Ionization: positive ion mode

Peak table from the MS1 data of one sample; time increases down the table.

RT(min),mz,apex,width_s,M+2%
5.26,149.958,7.1e0,4,-
5.26,117.937,7.0e0,4,-
5.27,102.092,2.5e1,19,-
5.27,891.178,2.2e1,3,-
5.29,137.979,1.1e1,2,-
5.29,509.114,8.7e0,4,-
5.29,593.054,2.2e1,5,-
5.30,829.182,4.3e1,5,-
5.30,522.242,3.2e1,3,-
5.32,155.005,1.9e1,3,-
5.33,182.988,1.4e1,6,-
5.34,115.965,1.8e1,8,-
5.34,139.018,7.1e0,3,-
5.35,186.958,3.8e1,9,-
5.35,156.964,1.2e1,3,-
5.36,110.018,1.9e1,11,-
5.36,158.007,1.4e1,3,-
5.37,171.997,1.7e1,5,-
5.37,241.880,8.1e0,5,-
5.37,285.080,7.8e0,3,-
5.38,100.505,1.5e1,4,-
5.38,117.938,8.1e0,4,-
5.39,835.280,1.6e1,4,-
5.40,145.931,1.3e1,4,-
5.41,201.008,1.7e1,5,-
5.41,169.982,1.4e1,6,-
5.44,111.520,1.1e1,6,-
5.45,149.028,1.3e1,3,-
5.45,117.960,8.1e0,8,-
5.46,154.999,2.3e1,8,-
5.47,186.956,3.9e1,4,-
5.47,112.961,1.8e1,3,-
5.48,659.197,3.0e1,4,-
5.48,111.516,8.4e0,4,-
5.49,145.926,1.3e1,7,-
5.50,158.006,1.4e1,7,-
5.52,745.197,5.1e1,3,-
5.52,671.194,1.1e1,5,-
5.52,771.224,1.0e1,4,-
5.52,285.164,6.4e0,6,-
